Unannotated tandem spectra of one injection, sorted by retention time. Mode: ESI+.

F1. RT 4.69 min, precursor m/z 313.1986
m=84.9573 i=42
m=95.0849 i=44
m=116.0050 i=65
m=121.0645 i=42
m=131.0835 i=44
m=151.1055 i=44
m=154.9456 i=36
m=161.1012 i=40
m=183.1028 i=70
m=223.9828 i=40
m=252.0812 i=36
m=266.9811 i=34
m=273.0569 i=66
m=277.1806 i=21
m=278.9757 i=32
m=307.1353 i=59
m=311.1846 i=72
m=313.1975 i=1000

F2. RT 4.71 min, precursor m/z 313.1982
m=131.0854 i=84
m=141.0883 i=76
m=149.0578 i=132
m=178.9923 i=51
m=183.1016 i=129
m=184.1013 i=46
m=204.0106 i=81
m=222.8881 i=59
m=238.1258 i=54
m=257.2418 i=57
m=260.9322 i=86
m=263.9527 i=65
m=266.9774 i=49
m=277.0916 i=92
m=311.1831 i=156
m=313.1977 i=1000

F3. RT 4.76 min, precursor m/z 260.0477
m=140.0629 i=74
m=148.9979 i=71
m=149.0382 i=56
m=158.0253 i=171
m=167.0073 i=148
m=186.0221 i=81
m=191.9997 i=56
m=195.0341 i=132
m=196.0253 i=69
m=206.9734 i=51
m=208.0295 i=99
m=209.0084 i=112
m=210.0293 i=69
m=214.0692 i=71
m=223.0627 i=506
m=223.9512 i=69
m=224.0650 i=460
m=224.9842 i=79
m=225.0425 i=1000
m=226.0457 i=987
m=226.9855 i=71
m=227.0418 i=280
m=228.0287 i=148
m=229.0187 i=64
m=229.0450 i=61
m=243.0546 i=53
m=250.0797 i=76
m=251.0423 i=81

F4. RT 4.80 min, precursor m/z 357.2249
m=157.1035 i=64
m=227.1248 i=41
m=228.9683 i=78
m=251.9949 i=47
m=268.0091 i=88
m=286.0451 i=112
m=291.9706 i=91
m=299.0779 i=47
m=299.1707 i=68
m=313.1732 i=61
m=316.0366 i=54
m=327.9182 i=37
m=335.0022 i=81
m=336.7626 i=135
m=337.1398 i=115
m=344.0956 i=71
m=355.2065 i=351
m=357.2234 i=1000

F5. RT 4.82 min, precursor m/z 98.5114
m=77.9955 i=98
m=87.0039 i=1000
m=96.0115 i=378
m=97.0088 i=244

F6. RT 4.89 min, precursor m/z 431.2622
m=216.1259 i=466
m=235.1175 i=955
m=243.1544 i=400
m=268.0406 i=289
m=285.1067 i=867
m=303.0188 i=511
m=307.1462 i=578
m=326.0713 i=244
m=327.0838 i=311
m=357.0924 i=422
m=371.2252 i=289
m=373.1279 i=889
m=385.4735 i=555
m=393.1298 i=400
m=398.9829 i=533
m=410.0986 i=311
m=410.1223 i=644
m=429.1316 i=578
m=429.2780 i=1000

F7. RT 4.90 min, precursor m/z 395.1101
m=162.0008 i=42
m=191.0205 i=33
m=204.0663 i=38
m=206.9356 i=33
m=250.9948 i=51
m=258.8963 i=56
m=269.1551 i=49
m=275.0707 i=42
m=302.2007 i=35
m=311.9330 i=49
m=335.0105 i=52
m=345.0935 i=26
m=346.1580 i=44
m=347.0187 i=35
m=355.1453 i=23
m=359.0446 i=35
m=361.0406 i=26
m=365.0647 i=122
m=372.0976 i=56
m=373.1339 i=51
m=379.0914 i=23
m=380.0693 i=31
m=381.0876 i=40
m=383.0718 i=31
m=393.2188 i=40
m=395.1149 i=1000

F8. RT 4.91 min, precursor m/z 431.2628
m=90.9749 i=93
m=206.9603 i=54
m=219.1043 i=104
m=237.0636 i=64
m=271.0846 i=79
m=273.0102 i=107
m=314.9345 i=57
m=315.0319 i=100
m=329.1396 i=75
m=337.0312 i=107
m=359.1468 i=89
m=362.9557 i=57
m=373.1238 i=86
m=397.4325 i=139
m=419.0582 i=89
m=420.7019 i=104
m=429.2822 i=175
m=431.2622 i=1000

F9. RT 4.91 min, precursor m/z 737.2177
m=227.1376 i=74
m=271.2474 i=46
m=335.0593 i=120
m=365.0605 i=53
m=365.1010 i=573
m=365.1421 i=65
m=366.1115 i=60
m=367.0775 i=46
m=379.1105 i=62
m=380.0947 i=46
m=392.0370 i=51
m=395.1086 i=1000
m=396.1082 i=268
m=398.0942 i=58
m=403.1981 i=74
m=472.4217 i=46
m=503.0980 i=51
m=509.2647 i=76
m=555.0919 i=51
m=561.0112 i=62
m=612.8367 i=46
m=629.0464 i=53
m=635.2462 i=60
m=651.6027 i=92
m=711.2509 i=53
m=725.1401 i=85
m=727.0945 i=46
m=737.2166 i=106

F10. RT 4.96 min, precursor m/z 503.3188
m=98.0335 i=27
m=124.9421 i=25
m=175.1242 i=23
m=176.1367 i=23
m=183.9990 i=23
m=192.9524 i=27
m=212.1560 i=30
m=290.2307 i=32
m=291.2141 i=26
m=321.0170 i=29
m=325.1901 i=27
m=330.9009 i=19
m=338.9162 i=23
m=384.2645 i=22
m=385.9622 i=31
m=389.2253 i=19
m=405.9139 i=22
m=407.3126 i=27
m=412.9554 i=39
m=424.1344 i=30
m=443.9641 i=25
m=444.9435 i=29
m=459.9162 i=19
m=462.6981 i=34
m=483.3453 i=42
m=484.3546 i=45
m=501.3062 i=192
m=503.3185 i=1000

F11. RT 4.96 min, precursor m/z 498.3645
m=115.0726 i=280
m=117.0901 i=358
m=145.0977 i=87
m=152.0692 i=105
m=159.0812 i=92
m=175.1328 i=292
m=175.1556 i=74
m=198.9949 i=100
m=207.9949 i=135
m=228.8536 i=92
m=232.1650 i=92
m=233.1775 i=157
m=235.1684 i=83
m=261.0260 i=83
m=272.0531 i=144
m=288.9070 i=87
m=291.1780 i=87
m=291.2147 i=96
m=350.8876 i=100
m=354.6799 i=87
m=365.8478 i=79
m=385.9812 i=92
m=386.1242 i=92
m=407.1183 i=114
m=436.8066 i=79
m=472.9230 i=96
m=483.3466 i=327
m=498.3646 i=1000

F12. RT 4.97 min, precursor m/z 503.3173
m=97.0292 i=17
m=118.0913 i=18
m=128.9548 i=21
m=147.1006 i=20
m=234.1827 i=13
m=244.9881 i=14
m=261.0154 i=24
m=291.2282 i=23
m=328.9111 i=16
m=331.1458 i=14
m=345.0435 i=14
m=356.9075 i=14
m=361.4292 i=17
m=367.9853 i=19
m=376.0078 i=18
m=390.8969 i=17
m=395.2142 i=15
m=404.7219 i=17
m=411.2513 i=20
m=431.2004 i=20
m=445.3029 i=13
m=468.0537 i=14
m=475.6999 i=14
m=483.3485 i=30
m=484.3537 i=14
m=500.3636 i=27
m=501.3172 i=59
m=503.3167 i=1000

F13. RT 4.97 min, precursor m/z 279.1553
m=123.0432 i=114
m=123.1153 i=152
m=170.9971 i=114
m=233.9803 i=85
m=238.9361 i=118
m=254.0057 i=109
m=254.9355 i=123
m=259.0654 i=156
m=260.9945 i=142
m=277.1801 i=100
m=279.1561 i=1000

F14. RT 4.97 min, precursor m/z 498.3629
m=115.0757 i=265
m=116.0781 i=172
m=117.0897 i=333
m=157.0998 i=98
m=159.1368 i=157
m=173.1228 i=255
m=175.1316 i=495
m=176.1290 i=132
m=201.0580 i=108
m=231.1674 i=172
m=233.1769 i=397
m=234.9997 i=108
m=274.1571 i=93
m=278.9631 i=118
m=289.2020 i=137
m=291.2216 i=118
m=293.2396 i=78
m=303.0320 i=93
m=305.8539 i=123
m=311.9896 i=78
m=379.9044 i=83
m=403.2702 i=123
m=405.2518 i=93
m=475.9379 i=118
m=481.3299 i=88
m=482.3075 i=113
m=483.3529 i=255
m=498.3627 i=1000

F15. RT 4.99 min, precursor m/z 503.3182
m=81.0252 i=26
m=117.0990 i=16
m=118.0781 i=22
m=118.0972 i=28
m=135.0098 i=17
m=184.0537 i=26
m=186.9236 i=13
m=225.0153 i=21
m=225.0806 i=15
m=231.1458 i=18
m=248.9970 i=15
m=253.0563 i=17
m=285.1050 i=13
m=297.9479 i=11
m=308.9784 i=14
m=313.1385 i=23
m=374.1042 i=20
m=380.9645 i=24
m=391.8418 i=16
m=434.0328 i=15
m=446.9368 i=12
m=483.3471 i=13
m=484.3536 i=12
m=493.7660 i=15
m=501.0391 i=15
m=501.2718 i=31
m=501.3142 i=27
m=503.3194 i=1000

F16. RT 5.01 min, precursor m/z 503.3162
m=97.0314 i=19
m=115.0385 i=11
m=219.0134 i=10
m=235.1801 i=21
m=256.1973 i=25
m=261.0910 i=25
m=293.2055 i=11
m=293.2353 i=25
m=300.9123 i=23
m=302.9274 i=18
m=307.1618 i=14
m=322.9708 i=16
m=329.1845 i=14
m=387.1872 i=13
m=410.9287 i=17
m=411.2184 i=16
m=424.4520 i=11
m=451.7974 i=17
m=483.3399 i=10
m=488.9821 i=14
m=498.4927 i=25
m=501.2788 i=18
m=501.3058 i=15
m=501.3806 i=24
m=503.3180 i=1000

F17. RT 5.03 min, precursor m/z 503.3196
m=81.0378 i=74
m=90.0548 i=46
m=153.0027 i=48
m=173.0950 i=82
m=184.9846 i=50
m=213.1411 i=55
m=229.0894 i=40
m=233.1782 i=50
m=252.8774 i=36
m=275.0549 i=55
m=281.1015 i=50
m=283.0375 i=42
m=297.1113 i=53
m=331.0264 i=40
m=351.0076 i=42
m=371.2422 i=42
m=396.9208 i=38
m=400.9736 i=65
m=403.6828 i=48
m=421.9243 i=71
m=433.9973 i=44
m=436.0469 i=61
m=450.9319 i=50
m=477.8289 i=42
m=486.7173 i=53
m=498.4956 i=59
m=501.3049 i=107
m=503.3200 i=1000

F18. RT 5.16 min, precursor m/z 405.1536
m=109.0788 i=81
m=109.0999 i=49
m=119.0873 i=91
m=142.9975 i=68
m=148.9938 i=68
m=149.0203 i=71
m=165.0539 i=45
m=210.9736 i=107
m=227.0443 i=78
m=229.0373 i=74
m=241.0687 i=948
m=259.0808 i=123
m=271.1220 i=71
m=274.0812 i=45
m=309.1621 i=61
m=315.0128 i=42
m=327.0874 i=71
m=345.2096 i=71
m=373.0628 i=58
m=374.1006 i=42
m=379.8965 i=74
m=385.0100 i=74
m=392.8733 i=55
m=395.2300 i=61
m=403.1591 i=243
m=403.2545 i=126
m=405.1591 i=1000

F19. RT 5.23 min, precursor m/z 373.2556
m=151.0009 i=36
m=167.1107 i=44
m=176.0776 i=29
m=192.9435 i=53
m=197.0117 i=30
m=202.0124 i=39
m=234.8820 i=27
m=244.0739 i=39
m=259.1196 i=29
m=273.3159 i=16
m=283.0565 i=23
m=291.1446 i=21
m=297.0696 i=39
m=317.0590 i=36
m=327.0029 i=24
m=330.0418 i=27
m=340.9235 i=33
m=341.3915 i=16
m=343.0638 i=36
m=345.0549 i=44
m=346.0767 i=34
m=346.3059 i=21
m=360.0708 i=37
m=360.1253 i=44
m=371.1403 i=27
m=371.1917 i=71
m=371.2392 i=24
m=373.2575 i=1000

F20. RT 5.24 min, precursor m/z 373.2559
m=161.1312 i=36
m=166.9119 i=36
m=186.9256 i=58
m=241.9757 i=36
m=299.0594 i=31
m=313.9422 i=33
m=314.0793 i=33
m=322.9409 i=34
m=327.0294 i=50
m=330.0397 i=31
m=342.9116 i=38
m=344.0820 i=24
m=345.0589 i=142
m=346.0680 i=63
m=360.0840 i=96
m=370.7589 i=41
m=371.2334 i=31
m=373.2570 i=1000

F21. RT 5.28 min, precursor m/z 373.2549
m=149.0708 i=13
m=153.0164 i=12
m=168.0061 i=16
m=169.0135 i=31
m=196.9913 i=15
m=222.0847 i=12
m=231.0606 i=14
m=289.0638 i=17
m=299.0522 i=17
m=313.0802 i=24
m=314.0757 i=24
m=314.1795 i=19
m=317.0139 i=13
m=317.0580 i=24
m=327.0495 i=62
m=330.0417 i=12
m=340.1015 i=13
m=343.0796 i=17
m=345.0160 i=13
m=345.0632 i=257
m=346.0686 i=24
m=352.1235 i=23
m=353.0633 i=15
m=357.1023 i=13
m=358.7227 i=14
m=360.0902 i=48
m=371.2351 i=42
m=373.2577 i=1000

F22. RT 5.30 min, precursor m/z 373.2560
m=119.0902 i=9
m=162.0674 i=12
m=176.8990 i=10
m=197.0102 i=24
m=204.9355 i=11
m=215.0156 i=19
m=227.0533 i=13
m=234.9845 i=13
m=243.0714 i=11
m=277.9444 i=11
m=278.9956 i=13
m=280.0210 i=6
m=293.0541 i=30
m=302.0368 i=10
m=313.0743 i=8
m=315.0856 i=16
m=317.0508 i=10
m=318.0567 i=10
m=326.7200 i=7
m=327.0453 i=12
m=329.0671 i=10
m=342.0697 i=20
m=345.0610 i=128
m=357.2981 i=11
m=360.0848 i=27
m=370.7856 i=8
m=371.2380 i=28
m=373.2550 i=1000

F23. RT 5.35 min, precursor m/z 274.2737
m=106.0872 i=119
m=112.9909 i=36
m=170.9578 i=33
m=196.1404 i=40
m=219.0637 i=52
m=274.2761 i=1000

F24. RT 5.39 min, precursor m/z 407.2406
m=172.9888 i=64
m=199.0372 i=61
m=217.1583 i=40
m=237.0750 i=56
m=269.9920 i=66
m=281.1052 i=64
m=285.9504 i=48
m=287.0910 i=40
m=312.8500 i=66
m=333.2092 i=77
m=375.0946 i=53
m=379.9183 i=40
m=405.2458 i=109
m=407.2426 i=1000

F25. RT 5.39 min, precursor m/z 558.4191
m=99.0801 i=119
m=115.0746 i=215
m=117.0897 i=279
m=135.1072 i=123
m=175.1350 i=320
m=176.1370 i=91
m=233.1697 i=306
m=284.1010 i=87
m=288.9935 i=96
m=291.2099 i=128
m=310.2318 i=78
m=328.2016 i=128
m=328.9374 i=82
m=350.9075 i=87
m=352.9044 i=96
m=359.2681 i=128
m=367.2728 i=82
m=392.9055 i=100
m=481.1743 i=137
m=496.4939 i=91
m=509.0158 i=82
m=514.8228 i=82
m=523.3810 i=82
m=527.5190 i=100
m=541.3983 i=1000
m=541.4492 i=128
m=542.4183 i=160
m=558.4272 i=950

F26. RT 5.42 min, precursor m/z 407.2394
m=85.1009 i=59
m=115.0717 i=64
m=193.1369 i=80
m=237.0007 i=46
m=250.9468 i=46
m=250.9662 i=36
m=259.0784 i=54
m=268.9142 i=72
m=278.9898 i=80
m=287.0197 i=88
m=295.0643 i=62
m=299.1505 i=57
m=310.9815 i=46
m=334.1471 i=67
m=336.0650 i=59
m=348.4324 i=64
m=360.2265 i=72
m=371.2106 i=106
m=380.8779 i=41
m=384.0009 i=57
m=394.1096 i=70
m=398.1960 i=52
m=405.2168 i=44
m=405.2564 i=155
m=407.2400 i=1000

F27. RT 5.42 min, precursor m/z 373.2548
m=180.9935 i=75
m=189.1105 i=105
m=234.9914 i=75
m=241.1872 i=68
m=249.1597 i=41
m=261.0399 i=60
m=279.0753 i=83
m=294.2130 i=102
m=295.2159 i=98
m=306.9171 i=60
m=315.0618 i=94
m=327.0879 i=68
m=329.1048 i=71
m=355.0882 i=86
m=371.2346 i=222
m=373.2575 i=1000

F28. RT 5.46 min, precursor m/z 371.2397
m=112.0292 i=69
m=177.1144 i=75
m=193.0388 i=34
m=199.0238 i=31
m=228.8840 i=31
m=248.9397 i=37
m=251.1167 i=22
m=267.9578 i=26
m=287.9129 i=25
m=296.9736 i=45
m=304.0783 i=39
m=315.9759 i=31
m=332.9752 i=31
m=343.0730 i=28
m=352.2762 i=34
m=352.9964 i=37
m=369.2188 i=36
m=369.2399 i=33
m=371.2416 i=1000

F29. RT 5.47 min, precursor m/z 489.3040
m=121.0688 i=124
m=138.0544 i=83
m=140.0705 i=89
m=173.0244 i=35
m=239.1662 i=57
m=247.0818 i=35
m=279.0697 i=45
m=308.7763 i=61
m=329.1482 i=54
m=342.8908 i=70
m=360.1995 i=38
m=364.1478 i=54
m=417.0701 i=57
m=427.0572 i=61
m=462.3904 i=41
m=486.2921 i=57
m=489.3008 i=1000

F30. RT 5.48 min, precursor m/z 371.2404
m=149.0050 i=52
m=199.0476 i=48
m=210.9205 i=35
m=223.1525 i=46
m=233.0627 i=50
m=280.9420 i=44
m=301.0200 i=54
m=301.0656 i=52
m=316.0364 i=25
m=324.1945 i=52
m=329.1042 i=35
m=342.9567 i=38
m=351.2561 i=38
m=352.2685 i=42
m=369.2258 i=106
m=371.2401 i=1000

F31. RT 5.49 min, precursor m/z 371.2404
m=235.0731 i=75
m=254.9033 i=40
m=258.9111 i=38
m=283.0067 i=26
m=291.9942 i=89
m=292.0641 i=54
m=297.0561 i=42
m=304.9708 i=87
m=309.1084 i=40
m=315.0759 i=63
m=321.0292 i=54
m=330.0336 i=40
m=344.0799 i=59
m=348.9101 i=33
m=354.0680 i=47
m=358.0945 i=59
m=369.1149 i=45
m=369.2377 i=59
m=371.2386 i=1000

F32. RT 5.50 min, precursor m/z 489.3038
m=119.0867 i=49
m=125.0964 i=102
m=217.1449 i=64
m=269.1078 i=79
m=273.0884 i=94
m=320.8340 i=117
m=392.7097 i=45
m=397.9316 i=91
m=398.9666 i=64
m=399.2434 i=87
m=404.9356 i=98
m=438.1846 i=121
m=442.9439 i=128
m=446.8920 i=60
m=448.9273 i=49
m=473.3356 i=49
m=477.7187 i=60
m=486.1190 i=121
m=487.2322 i=68
m=489.3002 i=1000

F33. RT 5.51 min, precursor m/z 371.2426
m=89.0638 i=89
m=99.0796 i=71
m=117.0939 i=61
m=121.0928 i=46
m=133.0938 i=89
m=178.9390 i=57
m=179.0077 i=100
m=186.9645 i=61
m=189.0440 i=82
m=278.2194 i=100
m=279.1956 i=64
m=281.9006 i=82
m=287.1205 i=86
m=288.0445 i=100
m=322.0499 i=75
m=325.9374 i=104
m=334.0138 i=50
m=335.2185 i=57
m=338.2176 i=57
m=369.2163 i=79
m=369.2991 i=100
m=371.2375 i=1000

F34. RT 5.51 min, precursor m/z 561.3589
m=193.9782 i=32
m=233.1756 i=49
m=269.0338 i=35
m=293.2259 i=30
m=313.9284 i=56
m=319.0034 i=33
m=321.0143 i=33
m=348.0584 i=39
m=353.1765 i=32
m=366.8737 i=38
m=377.8306 i=32
m=402.0234 i=42
m=407.2685 i=30
m=408.3100 i=32
m=413.4153 i=32
m=427.1195 i=38
m=437.9717 i=32
m=481.5218 i=30
m=499.7903 i=32
m=515.0048 i=29
m=517.7668 i=38
m=522.9363 i=29
m=539.1924 i=35
m=541.3928 i=35
m=558.4285 i=39
m=559.3448 i=155
m=559.8218 i=59
m=561.3604 i=1000

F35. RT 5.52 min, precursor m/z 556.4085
m=87.0445 i=121
m=113.0945 i=132
m=115.0748 i=302
m=117.0903 i=797
m=118.0999 i=203
m=161.0381 i=170
m=164.9807 i=126
m=175.1337 i=758
m=176.1385 i=110
m=231.1599 i=121
m=233.1757 i=225
m=289.2192 i=220
m=291.2127 i=341
m=292.2404 i=214
m=347.2469 i=132
m=413.4619 i=154
m=423.2873 i=110
m=441.1719 i=126
m=451.3692 i=126
m=465.0432 i=115
m=466.3473 i=115
m=474.4999 i=176
m=482.3630 i=159
m=541.4016 i=137
m=543.9951 i=115
m=553.3148 i=187
m=554.3825 i=137
m=556.4080 i=1000

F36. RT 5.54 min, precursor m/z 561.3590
m=89.0511 i=14
m=162.0598 i=16
m=174.1133 i=12
m=274.9170 i=15
m=280.0415 i=12
m=290.9613 i=12
m=304.1685 i=14
m=309.2298 i=37
m=380.8215 i=15
m=387.8724 i=19
m=403.0995 i=18
m=415.2645 i=13
m=439.0668 i=16
m=439.1790 i=20
m=463.0925 i=15
m=465.9468 i=14
m=470.0415 i=12
m=487.2134 i=25
m=529.5069 i=20
m=531.0302 i=16
m=540.5039 i=14
m=543.3932 i=13
m=544.4883 i=18
m=558.4253 i=19
m=558.7316 i=15
m=559.1774 i=13
m=559.3492 i=20
m=561.3608 i=1000

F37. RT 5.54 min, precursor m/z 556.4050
m=115.0766 i=276
m=117.0652 i=172
m=117.0909 i=1000
m=117.1447 i=187
m=139.0760 i=179
m=146.9663 i=149
m=159.1373 i=410
m=165.0864 i=209
m=175.1398 i=246
m=221.1482 i=246
m=234.1778 i=231
m=249.0564 i=164
m=265.9493 i=194
m=288.9218 i=172
m=291.2071 i=269
m=361.0579 i=216
m=367.2159 i=164
m=371.3793 i=164
m=387.2243 i=157
m=405.2871 i=187
m=444.0638 i=231
m=456.1691 i=187
m=485.0662 i=202
m=491.0273 i=187
m=493.0209 i=179
m=554.2715 i=202
m=554.3482 i=216
m=556.3970 i=761

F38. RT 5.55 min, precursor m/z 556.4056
m=80.9480 i=136
m=105.0129 i=111
m=115.0734 i=232
m=117.0885 i=344
m=159.1036 i=96
m=167.0262 i=157
m=175.1322 i=116
m=175.1439 i=172
m=177.1180 i=172
m=223.0603 i=151
m=227.0322 i=116
m=233.1713 i=96
m=266.9867 i=96
m=288.9151 i=101
m=291.2151 i=232
m=354.1152 i=116
m=366.1254 i=116
m=422.8542 i=101
m=430.9617 i=121
m=446.0058 i=111
m=461.1524 i=106
m=466.9154 i=121
m=483.1136 i=111
m=510.9898 i=146
m=517.2026 i=111
m=521.3737 i=96
m=540.3385 i=116
m=556.4116 i=1000

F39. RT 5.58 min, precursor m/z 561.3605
m=113.0544 i=41
m=115.0368 i=40
m=115.0587 i=57
m=118.0933 i=67
m=177.0553 i=33
m=184.8503 i=29
m=197.0145 i=48
m=227.9535 i=31
m=233.1766 i=36
m=233.9704 i=40
m=259.2067 i=47
m=267.1049 i=45
m=274.9119 i=38
m=277.2130 i=31
m=296.8746 i=40
m=369.0964 i=76
m=442.4917 i=31
m=495.0817 i=41
m=500.0490 i=31
m=510.0430 i=36
m=510.1559 i=47
m=510.4132 i=54
m=511.1917 i=36
m=517.1273 i=47
m=519.1865 i=36
m=520.0791 i=47
m=536.0437 i=31
m=561.3558 i=1000

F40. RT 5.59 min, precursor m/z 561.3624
m=173.9996 i=32
m=175.1315 i=37
m=223.0065 i=59
m=255.0524 i=41
m=257.1205 i=37
m=312.0709 i=41
m=407.1823 i=37
m=416.2505 i=65
m=422.9173 i=39
m=445.0715 i=35
m=452.8369 i=39
m=469.7834 i=54
m=479.5108 i=43
m=482.1381 i=26
m=485.8501 i=35
m=485.9359 i=67
m=507.4655 i=28
m=514.2750 i=33
m=517.1776 i=37
m=523.1903 i=43
m=525.4082 i=30
m=532.7496 i=33
m=538.6915 i=54
m=552.9252 i=35
m=559.3369 i=63
m=559.5613 i=30
m=559.7263 i=45
m=561.3621 i=1000

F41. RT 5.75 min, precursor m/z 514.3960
m=117.0902 i=523
m=129.0814 i=79
m=175.1336 i=312
m=176.1231 i=75
m=182.9818 i=100
m=185.1364 i=75
m=233.1547 i=68
m=233.1766 i=287
m=235.1835 i=65
m=291.2022 i=93
m=294.3575 i=61
m=295.2046 i=147
m=309.9267 i=90
m=320.1769 i=93
m=329.2413 i=68
m=361.1855 i=79
m=377.2262 i=72
m=389.9037 i=57
m=392.8209 i=72
m=404.2323 i=72
m=438.6561 i=75
m=460.8336 i=82
m=468.8565 i=100
m=469.1141 i=61
m=481.1073 i=86
m=492.9818 i=72
m=497.3722 i=204
m=514.3943 i=1000

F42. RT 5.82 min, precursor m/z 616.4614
m=117.0868 i=231
m=118.0946 i=134
m=175.1322 i=349
m=176.1412 i=179
m=223.1392 i=114
m=233.1748 i=234
m=292.2153 i=81
m=293.2077 i=104
m=308.0652 i=101
m=312.9525 i=65
m=323.1260 i=75
m=323.1493 i=186
m=323.1989 i=72
m=402.8452 i=72
m=430.8920 i=78
m=433.2369 i=65
m=441.0042 i=65
m=449.9059 i=98
m=485.8736 i=81
m=516.0851 i=91
m=544.8353 i=91
m=552.5718 i=81
m=573.1433 i=101
m=599.4428 i=342
m=600.4393 i=166
m=614.1609 i=81
m=614.2504 i=91
m=616.4692 i=1000

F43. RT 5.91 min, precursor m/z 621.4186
m=133.0854 i=65
m=144.9603 i=65
m=184.9974 i=48
m=195.0110 i=90
m=242.0701 i=61
m=294.8119 i=77
m=311.0424 i=68
m=313.1228 i=56
m=323.1453 i=56
m=323.1823 i=73
m=361.1502 i=44
m=390.8892 i=68
m=393.1736 i=46
m=429.2985 i=68
m=456.1744 i=51
m=458.8378 i=51
m=515.3611 i=46
m=551.0163 i=65
m=574.1440 i=46
m=574.9667 i=44
m=582.9784 i=65
m=601.4492 i=107
m=602.4500 i=46
m=606.3320 i=51
m=618.3817 i=46
m=619.0809 i=44
m=619.4790 i=48
m=621.4265 i=1000

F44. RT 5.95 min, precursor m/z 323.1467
m=111.0764 i=48
m=113.0587 i=135
m=125.1268 i=119
m=182.9659 i=103
m=239.9203 i=63
m=241.9238 i=56
m=245.9702 i=159
m=291.2263 i=107
m=307.9607 i=44
m=320.8958 i=127
m=321.1908 i=107
m=323.1473 i=1000

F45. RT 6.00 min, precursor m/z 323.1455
m=149.0202 i=109
m=175.0278 i=77
m=182.1944 i=80
m=184.9414 i=42
m=186.9820 i=64
m=211.9903 i=51
m=226.9585 i=64
m=246.9726 i=132
m=247.1715 i=64
m=266.0670 i=42
m=268.0598 i=58
m=277.2150 i=90
m=290.0848 i=51
m=321.2355 i=35
m=323.1472 i=1000

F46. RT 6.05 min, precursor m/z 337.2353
m=93.0695 i=50
m=118.0032 i=66
m=151.0065 i=110
m=198.9894 i=57
m=225.0489 i=72
m=227.1353 i=72
m=239.0398 i=57
m=239.1022 i=57
m=279.9701 i=72
m=313.9684 i=69
m=317.2065 i=50
m=319.0473 i=104
m=337.2338 i=1000

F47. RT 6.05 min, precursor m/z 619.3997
m=90.9770 i=31
m=99.0799 i=44
m=117.0786 i=42
m=256.8101 i=41
m=287.1473 i=31
m=296.1204 i=42
m=353.8586 i=39
m=406.0848 i=42
m=412.1118 i=37
m=423.9700 i=57
m=433.4899 i=33
m=449.8533 i=37
m=455.7935 i=50
m=481.1107 i=63
m=482.9454 i=35
m=499.9790 i=41
m=525.0517 i=52
m=527.3214 i=41
m=551.9077 i=31
m=558.1552 i=37
m=559.3172 i=65
m=573.1596 i=33
m=573.2098 i=33
m=576.9016 i=63
m=581.4199 i=55
m=616.4553 i=46
m=617.3841 i=72
m=619.3994 i=1000

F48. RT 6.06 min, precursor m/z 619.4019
m=89.0578 i=47
m=165.0938 i=39
m=173.1143 i=40
m=219.0493 i=37
m=253.0168 i=39
m=259.1189 i=37
m=287.9464 i=37
m=329.1953 i=34
m=338.8352 i=45
m=339.9900 i=42
m=349.2074 i=42
m=374.9299 i=57
m=396.8647 i=39
m=400.8478 i=40
m=425.8522 i=32
m=432.1374 i=32
m=441.9993 i=39
m=450.8943 i=34
m=453.0513 i=37
m=465.0261 i=30
m=474.0635 i=45
m=491.0548 i=32
m=515.1677 i=40
m=536.8075 i=32
m=566.8452 i=32
m=604.4068 i=44
m=617.4097 i=75
m=619.4036 i=1000

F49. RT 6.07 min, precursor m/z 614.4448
m=100.0869 i=136
m=115.0795 i=196
m=117.0880 i=106
m=157.1183 i=126
m=159.1307 i=141
m=169.0175 i=151
m=169.1179 i=95
m=175.1328 i=352
m=202.0815 i=186
m=287.8501 i=90
m=290.2018 i=95
m=291.2014 i=106
m=317.1792 i=141
m=384.9404 i=111
m=446.0927 i=136
m=464.0206 i=126
m=477.9303 i=136
m=498.0780 i=111
m=507.8926 i=111
m=538.0990 i=126
m=548.9455 i=111
m=555.0994 i=106
m=561.6237 i=146
m=571.2194 i=116
m=573.1431 i=141
m=579.4221 i=131
m=586.8168 i=136
m=614.4466 i=1000

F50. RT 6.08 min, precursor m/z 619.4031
m=133.0782 i=34
m=175.1035 i=40
m=234.9249 i=29
m=239.9356 i=31
m=256.0043 i=28
m=259.0372 i=34
m=265.0321 i=29
m=271.1390 i=34
m=350.9234 i=40
m=352.9256 i=32
m=366.7048 i=60
m=368.8968 i=29
m=372.9067 i=28
m=415.3573 i=37
m=458.0966 i=38
m=460.8728 i=25
m=464.8420 i=31
m=480.9648 i=28
m=528.1050 i=32
m=529.1820 i=28
m=560.5812 i=35
m=575.0777 i=29
m=599.1059 i=49
m=601.0782 i=34
m=616.4591 i=31
m=616.7108 i=40
m=617.4094 i=46
m=619.4032 i=1000

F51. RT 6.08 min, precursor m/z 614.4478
m=99.0829 i=178
m=101.0882 i=135
m=115.0768 i=110
m=117.0926 i=761
m=128.9513 i=123
m=136.0243 i=104
m=175.1299 i=141
m=214.8812 i=172
m=233.1724 i=135
m=235.7944 i=123
m=246.9191 i=135
m=273.1034 i=172
m=287.0375 i=153
m=292.2051 i=245
m=306.8422 i=153
m=351.0458 i=129
m=388.8759 i=117
m=401.0683 i=160
m=435.7469 i=123
m=447.0551 i=160
m=510.0374 i=147
m=525.5348 i=129
m=528.9328 i=203
m=533.0942 i=172
m=553.1034 i=110
m=596.6855 i=123
m=597.4157 i=129
m=614.4466 i=1000

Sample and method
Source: Citrus sinensis
MS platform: maXis 4G
Run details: material: leaf; extract: ethanol (100%)
Dataset: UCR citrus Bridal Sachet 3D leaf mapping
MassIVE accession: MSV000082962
